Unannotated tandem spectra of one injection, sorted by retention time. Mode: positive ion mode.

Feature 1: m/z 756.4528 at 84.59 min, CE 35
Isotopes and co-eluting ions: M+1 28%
```
461.275 = 11.9
531.437 = 21.3
541.541 = 18.5
559.452 = 100.0
566.876 = 19.4
577.309 = 21.0
703.492 = 13.7
721.452 = 31.6
738.304 = 32.4
739.022 = 13.7
```

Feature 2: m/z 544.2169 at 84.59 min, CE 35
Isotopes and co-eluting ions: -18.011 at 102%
```
191.014 = 37.2
241.123 = 100.0
269.102 = 31.9
274.985 = 16.5
301.146 = 62.0
477.263 = 18.5
508.467 = 17.8
509.235 = 19.1
525.281 = 66.7
526.737 = 43.7
```

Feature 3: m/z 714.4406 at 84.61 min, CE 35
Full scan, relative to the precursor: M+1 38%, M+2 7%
```
261.118 = 49.8
441.209 = 61.7
518.374 = 83.5
576.268 = 51.0
585.743 = 45.6
655.273 = 75.4
661.967 = 44.2
669.290 = 73.7
679.832 = 100.0
697.215 = 98.8
```

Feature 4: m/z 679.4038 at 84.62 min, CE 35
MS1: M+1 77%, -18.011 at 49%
```
271.231 = 22.5
439.502 = 16.0
475.394 = 15.6
517.446 = 12.2
535.263 = 17.2
549.263 = 14.8
605.293 = 22.3
619.408 = 27.6
647.164 = 12.3
661.518 = 100.0
```

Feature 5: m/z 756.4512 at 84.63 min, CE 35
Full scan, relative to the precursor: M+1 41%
```
365.068 = 8.9
461.520 = 14.7
541.742 = 23.1
559.365 = 100.0
577.123 = 11.1
623.043 = 10.2
653.395 = 9.0
685.600 = 10.7
703.458 = 13.0
739.210 = 11.2
```

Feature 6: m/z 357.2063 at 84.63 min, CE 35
```
151.067 = 35.7
191.065 = 10.5
203.216 = 7.2
231.222 = 9.2
255.174 = 6.9
257.174 = 51.4
259.025 = 14.8
269.195 = 12.0
283.071 = 5.9
339.374 = 100.0
```

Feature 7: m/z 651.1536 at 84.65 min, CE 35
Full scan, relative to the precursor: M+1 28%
```
271.066 = 100.0
403.113 = 1.8
433.116 = 4.5
475.188 = 1.8
519.140 = 60.4
565.092 = 4.4
633.268 = 1.5
```

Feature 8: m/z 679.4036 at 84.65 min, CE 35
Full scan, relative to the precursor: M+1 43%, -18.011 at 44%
```
435.442 = 17.2
499.371 = 23.8
517.479 = 40.9
520.372 = 19.8
549.205 = 23.6
589.522 = 20.6
619.599 = 28.5
621.250 = 33.0
643.381 = 37.0
661.404 = 100.0
```

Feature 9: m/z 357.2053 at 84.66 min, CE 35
```
151.014 = 30.7
189.131 = 6.3
191.029 = 7.3
205.162 = 6.8
213.128 = 9.4
245.241 = 10.4
255.180 = 7.3
257.182 = 32.7
259.191 = 18.6
339.208 = 100.0
```

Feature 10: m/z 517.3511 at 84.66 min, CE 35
```
175.077 = 12.6
193.115 = 33.4
211.160 = 63.8
267.235 = 16.3
389.234 = 8.2
407.316 = 11.0
425.365 = 13.3
443.516 = 10.3
481.308 = 8.6
499.369 = 100.0
```

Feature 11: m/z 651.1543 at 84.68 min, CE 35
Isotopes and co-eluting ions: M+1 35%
```
271.028 = 100.0
403.188 = 3.2
433.093 = 5.5
475.255 = 2.2
501.218 = 1.7
509.489 = 1.0
519.044 = 68.5
565.132 = 4.4
607.081 = 1.6
632.874 = 4.4
```

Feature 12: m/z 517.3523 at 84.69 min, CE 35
```
193.177 = 31.1
211.152 = 47.6
215.204 = 9.8
255.074 = 7.1
267.131 = 12.7
285.202 = 6.7
407.454 = 12.7
425.337 = 10.9
443.420 = 8.0
499.369 = 100.0
```

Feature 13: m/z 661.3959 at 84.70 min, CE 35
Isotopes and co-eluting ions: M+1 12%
```
211.222 = 43.3
341.233 = 45.4
359.311 = 26.4
411.286 = 65.9
499.355 = 76.9
517.390 = 49.9
617.386 = 27.9
625.333 = 69.8
642.882 = 42.7
643.548 = 100.0
```

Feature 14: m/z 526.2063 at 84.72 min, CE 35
```
279.901 = 29.7
365.121 = 24.8
396.240 = 34.7
412.901 = 36.5
437.140 = 29.2
465.445 = 33.5
494.960 = 26.2
508.438 = 100.0
509.349 = 46.1
517.128 = 27.8
```

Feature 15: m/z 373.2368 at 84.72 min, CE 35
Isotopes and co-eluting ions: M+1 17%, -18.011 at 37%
```
197.005 = 17.7
211.212 = 16.3
253.026 = 24.2
258.186 = 12.8
273.344 = 12.5
283.337 = 38.6
295.901 = 12.7
337.328 = 31.0
342.290 = 17.4
355.278 = 100.0
```

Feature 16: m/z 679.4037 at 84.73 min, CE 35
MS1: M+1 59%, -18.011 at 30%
```
235.102 = 13.1
338.400 = 15.5
518.625 = 15.0
522.267 = 26.9
544.403 = 15.8
570.321 = 13.1
620.679 = 13.8
644.501 = 26.6
661.734 = 13.7
662.389 = 100.0
```

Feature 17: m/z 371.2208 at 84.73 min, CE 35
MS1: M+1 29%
```
209.102 = 13.7
220.814 = 14.8
239.004 = 9.8
269.141 = 9.4
285.088 = 10.9
297.211 = 15.1
302.712 = 20.1
315.287 = 11.4
353.366 = 100.0
355.102 = 24.1
```

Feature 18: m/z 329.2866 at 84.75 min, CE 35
```
213.206 = 5.8
228.225 = 12.4
239.204 = 6.2
250.827 = 22.4
252.954 = 41.2
255.051 = 19.0
293.311 = 9.2
299.283 = 7.6
301.201 = 6.7
311.182 = 100.0
```

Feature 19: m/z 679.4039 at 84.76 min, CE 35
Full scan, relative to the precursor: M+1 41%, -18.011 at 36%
```
359.950 = 37.3
416.256 = 43.1
509.551 = 48.2
626.617 = 38.1
636.486 = 82.2
644.401 = 59.4
645.206 = 41.9
661.974 = 69.4
662.607 = 100.0
663.546 = 64.0
```

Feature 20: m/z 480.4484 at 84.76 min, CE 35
```
339.391 = 100.0
369.216 = 2.8
387.380 = 2.6
420.454 = 2.3
423.150 = 2.5
435.449 = 3.1
444.330 = 5.8
448.505 = 2.6
462.400 = 26.9
463.500 = 6.5
```

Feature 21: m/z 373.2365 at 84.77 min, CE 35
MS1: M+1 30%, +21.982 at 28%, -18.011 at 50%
```
121.125 = 12.4
219.174 = 13.2
311.200 = 9.5
313.144 = 10.6
317.245 = 9.4
324.034 = 9.0
327.007 = 13.5
329.231 = 21.8
336.988 = 17.0
354.992 = 100.0
```

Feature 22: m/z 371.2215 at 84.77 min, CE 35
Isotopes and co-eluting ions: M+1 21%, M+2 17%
```
195.073 = 10.8
226.912 = 18.0
229.176 = 15.2
247.086 = 12.7
265.224 = 18.5
265.908 = 16.7
297.353 = 13.7
301.229 = 11.2
343.044 = 14.5
353.330 = 100.0
```

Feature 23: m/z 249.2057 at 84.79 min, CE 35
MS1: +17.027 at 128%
```
101.020 = 4.0
114.909 = 33.3
116.987 = 11.7
172.954 = 100.0
174.912 = 10.4
191.120 = 3.4
193.152 = 2.6
203.213 = 3.0
207.149 = 4.3
231.076 = 16.8
```

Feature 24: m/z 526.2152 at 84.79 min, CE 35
```
195.249 = 19.1
311.154 = 42.9
436.334 = 33.4
466.230 = 48.1
468.409 = 31.2
489.102 = 23.1
490.300 = 19.2
508.701 = 100.0
509.512 = 30.7
516.909 = 26.1
```

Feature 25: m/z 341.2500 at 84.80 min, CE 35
```
135.067 = 5.2
137.092 = 8.0
149.060 = 7.1
177.045 = 5.1
217.182 = 4.4
243.149 = 61.0
247.313 = 8.3
259.116 = 7.4
285.190 = 5.5
323.194 = 100.0
```

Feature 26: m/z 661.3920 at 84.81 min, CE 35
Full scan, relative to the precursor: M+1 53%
```
307.232 = 15.9
355.229 = 13.6
411.214 = 25.8
499.331 = 46.2
517.379 = 46.0
587.278 = 23.7
607.508 = 20.4
625.432 = 60.8
643.329 = 100.0
644.349 = 17.8
```

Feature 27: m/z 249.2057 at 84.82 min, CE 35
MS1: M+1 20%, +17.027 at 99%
```
101.014 = 6.5
115.015 = 36.8
117.028 = 12.0
133.040 = 2.8
173.114 = 100.0
174.847 = 7.4
188.983 = 2.4
207.044 = 3.6
231.075 = 18.8
234.159 = 2.9
```

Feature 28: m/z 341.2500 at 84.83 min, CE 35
```
121.020 = 3.9
135.102 = 4.3
136.988 = 6.3
149.076 = 6.4
177.141 = 3.6
217.111 = 4.7
241.058 = 4.6
243.205 = 67.1
259.174 = 6.3
323.257 = 100.0
```

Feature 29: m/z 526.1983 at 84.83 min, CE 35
```
271.203 = 19.5
292.951 = 18.6
335.187 = 15.2
451.385 = 21.1
452.240 = 32.3
466.297 = 25.6
475.413 = 24.6
480.248 = 31.2
508.429 = 100.0
509.304 = 33.3
```

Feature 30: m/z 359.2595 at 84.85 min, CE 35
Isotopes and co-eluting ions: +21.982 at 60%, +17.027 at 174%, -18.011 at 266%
```
116.140 = 43.8
135.014 = 27.2
200.984 = 37.7
240.196 = 26.8
246.236 = 28.7
249.198 = 24.4
328.271 = 33.6
332.017 = 34.8
342.001 = 100.0
342.805 = 54.6
```

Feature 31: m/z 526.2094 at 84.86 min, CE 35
```
193.074 = 47.5
296.071 = 36.3
330.283 = 42.9
344.093 = 34.2
351.234 = 53.7
480.192 = 31.6
507.260 = 100.0
508.362 = 88.4
509.124 = 32.2
516.789 = 52.3
```

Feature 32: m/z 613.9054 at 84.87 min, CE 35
```
309.077 = 39.9
311.282 = 54.2
325.210 = 44.6
442.782 = 32.1
478.943 = 35.0
483.392 = 36.5
553.422 = 77.1
577.871 = 37.5
595.604 = 100.0
596.459 = 76.2
```

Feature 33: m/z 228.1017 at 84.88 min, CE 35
```
90.936 = 100.0
119.894 = 27.2
175.067 = 12.9
181.967 = 2.5
184.040 = 7.6
192.126 = 2.6
193.123 = 19.0
200.123 = 2.5
210.040 = 61.6
211.083 = 14.4
```

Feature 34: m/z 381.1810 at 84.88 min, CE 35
```
293.252 = 11.5
309.040 = 5.6
320.991 = 8.8
323.087 = 9.6
325.300 = 5.6
335.003 = 5.1
336.959 = 6.1
345.365 = 7.2
363.138 = 100.0
363.750 = 14.5
```

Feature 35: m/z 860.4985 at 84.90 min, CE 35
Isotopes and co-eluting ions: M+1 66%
```
409.359 = 11.9
500.873 = 18.0
501.516 = 100.0
645.437 = 70.8
662.786 = 15.5
668.849 = 6.8
698.073 = 14.2
728.311 = 8.4
823.035 = 6.9
824.528 = 13.3
```

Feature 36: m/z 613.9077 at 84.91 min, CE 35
```
341.189 = 35.2
371.793 = 34.2
441.241 = 46.9
467.313 = 39.9
481.393 = 74.1
483.115 = 36.4
553.384 = 100.0
577.517 = 62.1
595.460 = 68.2
596.151 = 69.0
```

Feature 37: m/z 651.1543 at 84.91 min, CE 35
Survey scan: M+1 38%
```
271.115 = 82.6
272.186 = 100.0
327.304 = 4.8
404.168 = 4.4
475.067 = 4.2
519.054 = 27.5
520.111 = 87.3
566.044 = 10.9
633.537 = 12.0
634.412 = 7.6
```

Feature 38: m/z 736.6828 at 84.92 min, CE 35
```
436.922 = 23.5
457.350 = 34.5
556.343 = 27.6
562.811 = 21.4
604.242 = 20.4
648.253 = 37.6
663.385 = 42.7
693.855 = 23.4
718.389 = 82.3
719.389 = 100.0
```

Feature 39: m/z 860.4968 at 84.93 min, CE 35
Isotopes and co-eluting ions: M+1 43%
```
269.223 = 11.0
395.195 = 9.4
409.472 = 7.9
483.057 = 7.9
501.443 = 100.0
645.319 = 57.1
663.125 = 12.1
708.441 = 10.8
776.178 = 8.2
828.613 = 12.8
```

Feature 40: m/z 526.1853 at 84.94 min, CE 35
```
296.320 = 48.5
311.226 = 57.2
354.290 = 47.5
435.395 = 42.5
464.101 = 47.6
466.274 = 53.2
479.086 = 64.6
489.443 = 53.8
508.728 = 100.0
509.489 = 71.7
```

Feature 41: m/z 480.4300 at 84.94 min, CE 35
```
198.138 = 7.2
284.122 = 7.5
315.152 = 7.6
336.201 = 10.4
339.267 = 75.2
419.366 = 7.7
431.443 = 12.7
444.703 = 13.7
462.439 = 100.0
463.280 = 15.8
```

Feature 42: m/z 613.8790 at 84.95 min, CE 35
```
325.110 = 26.1
365.425 = 29.3
441.539 = 25.4
455.452 = 33.6
481.433 = 46.2
539.226 = 39.4
553.189 = 44.8
565.268 = 29.9
595.363 = 100.0
596.216 = 60.3
```

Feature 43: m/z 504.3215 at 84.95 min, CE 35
```
251.059 = 10.7
271.947 = 4.4
397.345 = 3.9
412.789 = 3.1
431.335 = 5.6
458.121 = 4.3
468.827 = 27.8
486.536 = 39.6
487.237 = 100.0
495.042 = 4.4
```

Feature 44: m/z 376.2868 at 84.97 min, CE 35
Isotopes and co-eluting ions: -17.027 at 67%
```
164.997 = 9.5
169.042 = 9.3
238.995 = 10.2
313.297 = 7.7
319.222 = 27.9
320.247 = 100.0
341.100 = 9.4
349.236 = 8.2
358.300 = 68.4
358.953 = 18.8
```

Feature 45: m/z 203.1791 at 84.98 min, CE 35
```
94.967 = 23.0
104.868 = 21.1
107.005 = 11.0
109.058 = 18.8
119.022 = 44.6
120.942 = 10.5
132.992 = 40.3
147.016 = 100.0
161.088 = 31.9
175.011 = 28.4
```

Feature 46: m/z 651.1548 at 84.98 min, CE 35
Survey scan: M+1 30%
```
271.083 = 93.9
272.136 = 100.0
433.113 = 7.5
434.143 = 8.8
519.076 = 27.4
520.184 = 99.4
566.161 = 16.5
633.173 = 7.0
633.820 = 10.0
634.556 = 7.7
```

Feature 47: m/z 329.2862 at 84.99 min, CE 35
```
174.985 = 7.8
197.058 = 5.6
251.014 = 18.7
252.930 = 23.2
255.111 = 24.3
269.232 = 6.7
282.982 = 7.4
293.339 = 6.3
297.153 = 6.6
311.226 = 100.0
```

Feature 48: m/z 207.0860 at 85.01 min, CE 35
```
88.933 = 16.2
111.073 = 12.0
128.927 = 37.8
133.012 = 38.8
145.101 = 24.1
146.926 = 25.1
151.063 = 81.3
176.155 = 16.8
176.996 = 12.5
189.046 = 100.0
```

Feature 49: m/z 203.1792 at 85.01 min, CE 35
```
94.953 = 26.6
105.038 = 24.0
107.031 = 11.8
109.076 = 16.9
118.999 = 43.8
121.005 = 11.3
133.018 = 46.9
147.078 = 100.0
161.028 = 30.0
174.979 = 31.9
```

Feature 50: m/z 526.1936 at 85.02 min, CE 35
```
185.224 = 32.3
293.176 = 30.5
382.126 = 60.4
431.746 = 35.3
467.348 = 28.5
482.395 = 32.1
495.433 = 35.7
507.350 = 38.0
508.284 = 100.0
509.212 = 41.5
```

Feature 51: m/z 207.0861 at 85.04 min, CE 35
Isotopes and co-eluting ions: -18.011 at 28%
```
89.013 = 15.3
110.975 = 11.3
128.947 = 30.1
132.949 = 40.7
145.049 = 26.5
146.926 = 22.6
151.084 = 74.2
176.018 = 19.3
176.986 = 8.2
189.022 = 100.0
```

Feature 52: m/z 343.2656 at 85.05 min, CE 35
```
149.149 = 12.8
163.084 = 13.0
177.045 = 50.0
227.219 = 14.8
243.216 = 14.7
245.039 = 97.6
259.138 = 14.8
287.096 = 12.2
324.215 = 15.1
325.213 = 100.0
```

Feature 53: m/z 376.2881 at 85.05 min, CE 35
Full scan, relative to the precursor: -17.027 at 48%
```
299.056 = 22.1
316.166 = 39.5
320.070 = 42.6
333.181 = 17.3
340.355 = 16.9
341.125 = 15.8
344.895 = 14.5
349.329 = 22.0
358.272 = 100.0
359.208 = 59.4
```

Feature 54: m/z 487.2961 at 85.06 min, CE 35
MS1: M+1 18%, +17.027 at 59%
```
284.915 = 1.5
375.219 = 38.2
387.121 = 1.3
404.432 = 1.5
413.298 = 2.4
418.999 = 4.2
431.212 = 100.0
433.304 = 1.3
433.918 = 3.2
469.180 = 11.4
```

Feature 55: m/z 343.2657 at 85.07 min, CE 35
```
149.020 = 10.7
177.049 = 47.9
221.196 = 9.7
227.226 = 13.1
243.128 = 13.8
245.232 = 70.4
259.177 = 11.1
287.207 = 11.1
324.383 = 21.5
325.240 = 100.0
```

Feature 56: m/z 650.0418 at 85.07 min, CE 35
```
271.232 = 39.6
425.341 = 18.2
457.287 = 16.3
476.305 = 16.6
531.485 = 12.7
562.262 = 16.0
589.670 = 24.5
613.322 = 23.1
631.346 = 100.0
632.392 = 21.6
```

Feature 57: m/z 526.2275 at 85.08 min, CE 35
```
353.299 = 41.3
379.408 = 43.1
407.283 = 100.0
440.325 = 45.7
463.391 = 57.4
465.227 = 53.5
491.350 = 50.5
507.412 = 46.0
508.574 = 71.2
509.328 = 99.4
```

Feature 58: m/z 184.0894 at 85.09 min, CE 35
```
69.893 = 7.8
112.002 = 3.5
123.963 = 5.3
129.914 = 12.4
138.106 = 5.6
141.922 = 3.7
142.936 = 6.4
148.011 = 72.4
155.952 = 11.3
165.980 = 100.0
```

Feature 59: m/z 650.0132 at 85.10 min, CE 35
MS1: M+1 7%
```
271.140 = 50.7
459.383 = 28.7
523.419 = 23.7
531.701 = 25.3
575.555 = 26.7
588.988 = 21.2
591.043 = 26.1
605.280 = 38.2
631.325 = 100.0
632.126 = 34.4
```

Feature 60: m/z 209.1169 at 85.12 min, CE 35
```
120.977 = 1.9
149.035 = 2.2
162.141 = 1.1
167.150 = 2.3
168.001 = 39.8
177.021 = 8.0
178.099 = 1.7
181.078 = 12.0
191.070 = 2.9
194.017 = 100.0
```

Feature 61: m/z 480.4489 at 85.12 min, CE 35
```
259.098 = 23.9
339.325 = 65.1
354.298 = 19.2
379.213 = 37.7
420.356 = 26.9
423.149 = 77.3
434.389 = 26.3
448.496 = 43.5
462.239 = 100.0
463.153 = 59.7
```

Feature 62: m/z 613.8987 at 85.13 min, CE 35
```
237.175 = 18.1
367.074 = 21.1
405.349 = 23.6
439.452 = 22.6
441.454 = 18.7
465.194 = 20.5
483.007 = 29.6
552.630 = 18.0
553.279 = 39.9
595.458 = 100.0
```

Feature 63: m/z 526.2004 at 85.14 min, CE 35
```
298.870 = 70.8
421.840 = 46.7
438.178 = 36.9
462.112 = 38.9
467.147 = 47.0
483.275 = 45.2
490.725 = 37.5
507.270 = 99.4
508.212 = 100.0
509.216 = 95.5
```

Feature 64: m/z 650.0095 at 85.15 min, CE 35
```
271.075 = 56.6
470.486 = 17.1
474.841 = 24.1
505.349 = 18.4
587.458 = 18.2
589.272 = 17.8
590.386 = 26.4
591.449 = 21.5
631.490 = 100.0
632.535 = 31.3
```

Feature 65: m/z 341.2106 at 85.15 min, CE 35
```
151.016 = 6.1
203.146 = 6.9
217.100 = 10.5
231.065 = 7.6
243.169 = 14.1
245.204 = 5.5
247.236 = 5.7
285.225 = 5.7
299.087 = 5.1
323.219 = 100.0
```

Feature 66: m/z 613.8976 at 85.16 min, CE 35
```
309.337 = 36.1
311.025 = 24.7
329.104 = 37.0
369.082 = 25.8
483.171 = 36.8
553.323 = 28.2
554.792 = 31.1
581.674 = 54.5
595.283 = 100.0
596.285 = 39.4
```

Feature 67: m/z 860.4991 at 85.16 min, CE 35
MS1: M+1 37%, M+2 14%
```
343.338 = 18.3
474.388 = 18.1
478.223 = 17.7
501.324 = 21.5
502.435 = 100.0
551.419 = 18.8
628.336 = 17.4
646.493 = 27.1
664.120 = 38.5
699.297 = 33.0
```

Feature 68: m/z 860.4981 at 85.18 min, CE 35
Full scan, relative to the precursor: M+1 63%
```
410.263 = 17.8
419.461 = 16.5
479.116 = 16.0
501.733 = 65.4
502.471 = 100.0
551.331 = 27.0
646.293 = 56.3
815.340 = 15.9
817.521 = 12.3
844.543 = 14.6
```

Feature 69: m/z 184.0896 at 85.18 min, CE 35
```
84.045 = 3.9
112.055 = 2.9
128.087 = 3.6
129.913 = 10.7
137.909 = 10.2
140.094 = 2.4
142.960 = 2.7
148.015 = 48.1
156.136 = 6.8
166.099 = 100.0
```

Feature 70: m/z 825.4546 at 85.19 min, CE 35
```
284.898 = 46.6
377.039 = 57.6
435.528 = 54.6
465.359 = 62.5
551.103 = 100.0
615.542 = 61.7
636.320 = 64.8
671.157 = 60.4
789.434 = 48.6
807.326 = 68.3
```

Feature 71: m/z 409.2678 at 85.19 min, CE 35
```
237.012 = 18.9
291.039 = 9.9
295.263 = 18.6
319.379 = 10.4
349.182 = 30.3
351.173 = 32.9
365.326 = 10.3
373.190 = 10.0
390.317 = 34.0
391.386 = 100.0
```

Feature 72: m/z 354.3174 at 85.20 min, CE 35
```
131.003 = 2.2
218.130 = 3.6
284.973 = 1.8
295.127 = 10.0
298.213 = 1.9
313.311 = 93.4
331.021 = 48.7
336.302 = 100.0
337.282 = 6.8
345.168 = 2.1
```

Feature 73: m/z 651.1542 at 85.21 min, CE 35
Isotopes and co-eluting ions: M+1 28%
```
271.082 = 100.0
367.036 = 1.2
433.174 = 5.3
475.120 = 3.4
501.046 = 1.2
519.177 = 62.8
565.173 = 5.9
633.236 = 3.4
```

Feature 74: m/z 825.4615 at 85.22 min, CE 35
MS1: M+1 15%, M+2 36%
```
327.255 = 65.9
539.541 = 58.5
595.604 = 100.0
609.443 = 67.4
625.364 = 97.2
627.451 = 47.9
671.726 = 86.6
679.424 = 78.1
725.754 = 45.5
807.380 = 75.1
```

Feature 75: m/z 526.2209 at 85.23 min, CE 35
```
331.155 = 40.7
400.391 = 62.3
408.485 = 70.2
424.111 = 43.7
441.325 = 41.3
459.283 = 47.1
476.732 = 47.5
491.491 = 41.1
507.516 = 46.8
508.698 = 100.0
```

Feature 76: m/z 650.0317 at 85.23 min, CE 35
```
271.157 = 50.2
311.388 = 27.2
341.302 = 19.2
505.457 = 19.8
531.238 = 25.0
550.747 = 19.6
607.760 = 14.5
617.406 = 16.0
631.292 = 100.0
632.167 = 26.0
```

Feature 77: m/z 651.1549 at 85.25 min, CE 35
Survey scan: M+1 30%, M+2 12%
```
271.045 = 100.0
313.146 = 1.1
433.015 = 5.2
475.179 = 4.4
500.993 = 1.6
519.114 = 59.1
565.050 = 4.9
591.379 = 1.1
632.578 = 2.1
633.424 = 2.8
```

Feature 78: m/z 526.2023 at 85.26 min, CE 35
```
235.237 = 37.6
291.103 = 35.0
309.254 = 36.6
401.820 = 41.4
407.141 = 30.2
455.253 = 30.9
466.449 = 51.6
480.978 = 48.2
507.318 = 100.0
508.364 = 42.8
```

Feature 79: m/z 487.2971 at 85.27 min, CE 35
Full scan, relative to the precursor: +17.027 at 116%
```
199.094 = 1.9
212.963 = 2.0
311.287 = 1.9
375.277 = 43.1
419.071 = 27.8
420.307 = 3.7
431.152 = 100.0
466.481 = 2.6
469.253 = 11.9
470.148 = 2.8
```

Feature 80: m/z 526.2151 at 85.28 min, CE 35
```
207.127 = 16.8
309.127 = 24.4
393.989 = 34.1
421.168 = 22.7
466.522 = 46.1
471.458 = 24.5
492.175 = 25.0
494.289 = 20.2
507.525 = 100.0
508.373 = 70.7
```

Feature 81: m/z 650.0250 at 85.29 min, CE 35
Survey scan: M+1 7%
```
271.161 = 97.0
407.400 = 42.9
435.323 = 51.5
569.339 = 46.9
589.341 = 47.8
591.414 = 100.0
614.415 = 49.7
617.513 = 39.0
631.518 = 98.4
632.528 = 84.4
```

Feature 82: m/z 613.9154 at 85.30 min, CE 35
```
327.320 = 41.7
347.087 = 62.5
395.296 = 52.0
425.252 = 91.5
427.050 = 41.7
525.360 = 41.3
539.457 = 44.6
553.527 = 52.4
595.198 = 100.0
596.474 = 82.1
```

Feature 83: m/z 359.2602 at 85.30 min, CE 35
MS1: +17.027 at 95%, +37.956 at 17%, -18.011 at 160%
```
151.092 = 6.6
221.064 = 4.8
236.833 = 4.3
247.251 = 9.4
253.247 = 4.8
255.314 = 4.6
265.220 = 7.3
301.075 = 5.4
323.228 = 6.2
341.280 = 100.0
```

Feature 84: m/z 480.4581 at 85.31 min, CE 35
```
273.154 = 9.4
319.108 = 6.4
339.272 = 46.5
350.166 = 8.7
393.273 = 17.8
408.060 = 7.8
420.115 = 6.4
462.199 = 100.0
463.194 = 55.0
470.800 = 9.1
```

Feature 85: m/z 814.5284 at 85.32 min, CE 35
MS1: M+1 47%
```
279.002 = 41.1
327.122 = 40.3
393.226 = 31.2
599.216 = 47.0
651.215 = 62.1
652.521 = 49.4
725.523 = 56.9
779.449 = 100.0
782.287 = 74.4
796.319 = 32.4
```

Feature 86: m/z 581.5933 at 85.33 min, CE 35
```
193.035 = 31.5
255.162 = 24.2
286.963 = 64.3
311.290 = 28.3
379.144 = 22.4
417.131 = 37.3
507.266 = 27.8
521.458 = 28.8
563.376 = 100.0
564.816 = 23.7
```

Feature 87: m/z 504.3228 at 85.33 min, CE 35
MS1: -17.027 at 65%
```
194.905 = 3.8
206.949 = 4.9
350.383 = 2.9
422.320 = 5.1
426.885 = 3.4
444.468 = 6.0
458.984 = 3.0
468.948 = 18.5
486.198 = 11.4
487.291 = 100.0
```

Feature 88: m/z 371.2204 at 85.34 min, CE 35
```
132.901 = 7.2
164.935 = 8.8
239.114 = 5.1
255.307 = 11.0
310.961 = 4.7
313.073 = 6.5
325.301 = 8.4
339.313 = 8.0
353.323 = 100.0
355.131 = 19.3
```

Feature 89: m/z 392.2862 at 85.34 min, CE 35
```
149.003 = 100.0
150.006 = 34.9
166.954 = 19.1
220.011 = 15.2
329.062 = 19.1
343.171 = 14.0
348.343 = 22.6
356.927 = 18.5
374.064 = 46.8
375.002 = 47.0
```

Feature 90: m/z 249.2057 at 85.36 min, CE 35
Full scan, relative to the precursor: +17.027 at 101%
```
100.932 = 4.0
104.981 = 23.1
105.982 = 7.8
114.935 = 28.4
116.986 = 12.8
121.971 = 54.9
123.062 = 17.1
173.006 = 100.0
174.833 = 4.3
231.082 = 14.7
```

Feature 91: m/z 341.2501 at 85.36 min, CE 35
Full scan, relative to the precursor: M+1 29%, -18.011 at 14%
```
151.025 = 9.9
203.094 = 8.0
217.092 = 13.6
231.110 = 11.7
243.224 = 12.1
245.125 = 6.9
247.300 = 7.1
257.182 = 9.3
285.122 = 8.1
323.227 = 100.0
```

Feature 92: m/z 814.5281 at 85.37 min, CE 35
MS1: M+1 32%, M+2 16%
```
420.315 = 83.8
438.152 = 65.4
453.162 = 48.1
526.594 = 65.7
533.470 = 57.0
613.604 = 52.3
634.025 = 65.9
651.946 = 100.0
740.334 = 56.4
796.710 = 75.7
```

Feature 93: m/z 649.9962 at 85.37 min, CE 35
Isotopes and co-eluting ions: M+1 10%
```
271.271 = 93.3
485.174 = 42.3
524.420 = 29.2
574.859 = 28.0
592.830 = 33.3
593.666 = 52.1
605.182 = 34.4
613.340 = 53.6
614.172 = 27.2
631.346 = 100.0
```

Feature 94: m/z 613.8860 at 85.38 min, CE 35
```
366.739 = 51.3
425.383 = 53.7
442.792 = 31.3
449.657 = 44.8
481.353 = 37.9
483.229 = 48.3
539.091 = 36.8
577.487 = 64.1
595.198 = 100.0
595.932 = 34.5
```

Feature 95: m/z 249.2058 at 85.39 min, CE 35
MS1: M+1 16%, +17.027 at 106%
```
101.018 = 7.8
105.038 = 41.0
106.000 = 15.4
115.008 = 35.0
116.880 = 11.6
121.949 = 96.5
123.083 = 31.4
172.980 = 100.0
174.972 = 10.1
231.125 = 16.0
```

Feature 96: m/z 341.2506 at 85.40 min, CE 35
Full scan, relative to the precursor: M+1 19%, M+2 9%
```
151.019 = 8.2
191.072 = 5.6
203.126 = 5.3
217.142 = 9.3
231.143 = 6.3
243.197 = 8.2
245.128 = 5.5
247.274 = 6.9
285.261 = 8.4
323.318 = 100.0
```

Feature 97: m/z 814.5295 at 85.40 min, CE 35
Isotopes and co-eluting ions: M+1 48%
```
391.458 = 60.8
451.367 = 38.4
533.625 = 38.4
588.610 = 37.5
653.191 = 55.3
728.921 = 57.0
744.096 = 44.5
755.898 = 46.0
769.277 = 40.3
797.212 = 100.0
```

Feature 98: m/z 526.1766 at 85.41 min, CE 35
```
351.432 = 87.3
358.318 = 53.0
393.226 = 55.7
438.885 = 57.7
459.339 = 53.3
466.295 = 55.4
467.518 = 88.1
468.528 = 89.0
479.202 = 56.2
507.390 = 100.0
```

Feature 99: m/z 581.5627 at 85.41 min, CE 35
```
275.243 = 37.2
287.185 = 17.4
291.292 = 19.8
409.023 = 33.7
425.104 = 17.7
493.346 = 13.9
519.179 = 28.4
521.370 = 20.9
535.254 = 21.6
563.386 = 100.0
```

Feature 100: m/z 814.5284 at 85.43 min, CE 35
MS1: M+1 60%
```
366.987 = 73.6
371.012 = 41.6
469.572 = 43.5
505.333 = 47.9
535.341 = 100.0
537.386 = 75.0
616.121 = 47.0
701.170 = 45.4
755.859 = 45.3
797.500 = 82.6
```

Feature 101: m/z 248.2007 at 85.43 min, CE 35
```
104.925 = 48.7
109.008 = 1.5
121.943 = 100.0
230.136 = 1.9
```

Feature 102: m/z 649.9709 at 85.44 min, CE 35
```
247.097 = 30.8
271.099 = 100.0
433.135 = 30.3
451.170 = 36.2
544.331 = 25.3
561.499 = 29.2
589.300 = 37.3
593.299 = 39.5
630.743 = 31.8
631.488 = 45.0
```

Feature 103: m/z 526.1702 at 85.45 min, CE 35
```
279.139 = 30.0
333.792 = 24.8
337.243 = 42.2
359.359 = 29.6
407.322 = 26.9
466.143 = 58.6
477.292 = 32.1
507.435 = 100.0
508.356 = 88.4
509.333 = 37.3
```

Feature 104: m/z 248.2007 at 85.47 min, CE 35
```
104.943 = 44.6
109.090 = 1.5
121.994 = 100.0
230.162 = 1.7
```

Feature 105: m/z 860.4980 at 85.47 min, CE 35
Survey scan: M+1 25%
```
254.726 = 22.5
409.291 = 20.6
473.255 = 36.5
500.866 = 83.0
501.576 = 60.6
543.118 = 18.7
627.184 = 40.7
642.747 = 15.0
645.318 = 100.0
842.494 = 20.7
```

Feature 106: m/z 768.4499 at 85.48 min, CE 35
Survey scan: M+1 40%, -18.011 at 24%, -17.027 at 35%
```
339.236 = 49.2
422.248 = 78.7
525.978 = 54.8
540.358 = 64.2
584.357 = 80.5
599.050 = 54.8
638.398 = 77.8
726.320 = 55.2
750.325 = 100.0
751.459 = 48.0
```

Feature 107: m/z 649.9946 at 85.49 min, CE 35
```
260.089 = 53.0
271.153 = 43.8
399.195 = 31.8
536.459 = 40.5
561.380 = 60.3
591.333 = 37.1
593.362 = 32.6
613.488 = 44.8
619.564 = 28.1
631.457 = 100.0
```

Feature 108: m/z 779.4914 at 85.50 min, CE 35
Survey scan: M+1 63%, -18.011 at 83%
```
345.083 = 31.3
411.166 = 28.1
485.245 = 79.2
501.595 = 34.5
535.295 = 67.0
551.968 = 29.8
653.484 = 24.1
719.354 = 64.6
727.405 = 23.9
761.624 = 100.0
```

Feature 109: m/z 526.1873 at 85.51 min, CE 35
```
253.120 = 47.8
280.128 = 48.3
320.360 = 55.2
351.126 = 49.5
353.263 = 40.1
445.842 = 48.3
467.669 = 51.0
468.328 = 42.5
507.329 = 83.2
508.692 = 100.0
```

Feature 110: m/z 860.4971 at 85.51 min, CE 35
```
483.353 = 7.9
501.394 = 100.0
551.351 = 9.0
609.736 = 10.4
645.373 = 34.8
662.539 = 9.2
663.496 = 15.2
825.018 = 7.0
842.188 = 11.1
843.275 = 8.3
```

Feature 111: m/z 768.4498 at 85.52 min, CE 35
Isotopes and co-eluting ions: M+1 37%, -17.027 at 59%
```
429.799 = 29.5
476.936 = 29.0
512.168 = 33.2
544.514 = 24.6
588.275 = 44.1
593.453 = 22.4
614.597 = 22.4
619.992 = 27.3
750.286 = 100.0
751.353 = 31.0
```

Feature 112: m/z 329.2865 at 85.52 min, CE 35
```
174.883 = 6.0
251.037 = 14.5
252.976 = 29.8
255.068 = 9.8
283.010 = 9.4
287.810 = 6.9
293.198 = 6.6
297.233 = 6.0
311.221 = 100.0
312.187 = 9.2
```

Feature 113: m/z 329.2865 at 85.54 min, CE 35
```
98.914 = 4.7
250.800 = 16.6
253.040 = 27.9
255.191 = 10.8
261.158 = 5.5
269.179 = 4.7
283.069 = 8.2
297.259 = 9.9
311.124 = 100.0
312.228 = 5.6
```

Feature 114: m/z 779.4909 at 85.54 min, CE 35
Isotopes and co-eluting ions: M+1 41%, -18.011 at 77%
```
396.168 = 19.7
455.329 = 18.8
466.862 = 19.8
485.333 = 55.8
521.186 = 48.3
535.347 = 71.2
536.499 = 20.8
577.218 = 18.8
704.698 = 23.9
761.455 = 100.0
```

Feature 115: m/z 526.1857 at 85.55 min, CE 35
```
278.949 = 21.2
327.008 = 33.7
335.285 = 21.6
351.373 = 40.2
408.235 = 23.9
454.533 = 20.6
480.541 = 32.1
490.416 = 27.1
507.529 = 33.7
508.863 = 100.0
```

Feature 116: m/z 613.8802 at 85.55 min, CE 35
```
253.254 = 43.4
397.253 = 54.3
409.398 = 57.1
441.348 = 50.6
479.170 = 35.2
525.239 = 49.8
568.034 = 53.6
595.256 = 100.0
596.284 = 46.0
597.169 = 52.6
```

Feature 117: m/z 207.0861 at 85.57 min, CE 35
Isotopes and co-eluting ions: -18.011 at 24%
```
88.975 = 17.5
110.927 = 9.2
128.892 = 34.0
133.060 = 46.9
145.036 = 30.7
146.930 = 27.5
150.978 = 86.0
176.069 = 15.5
177.079 = 16.2
189.024 = 100.0
```

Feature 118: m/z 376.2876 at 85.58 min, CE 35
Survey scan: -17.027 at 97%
```
157.072 = 19.8
168.154 = 14.9
248.246 = 14.4
255.256 = 13.9
320.249 = 61.5
330.181 = 32.0
331.984 = 17.4
341.327 = 16.7
345.012 = 20.2
358.209 = 100.0
```

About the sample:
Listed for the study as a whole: Petroselinum crispum, blank sample
Mass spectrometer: LTQ-FT (Thermo Fisher Scientific)
Sample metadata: treatment: greenhouse grown; organism: Petroselinum crispum; tissue: shoot; cultivar: Paramount
Project: LC-MS analysis of parsley
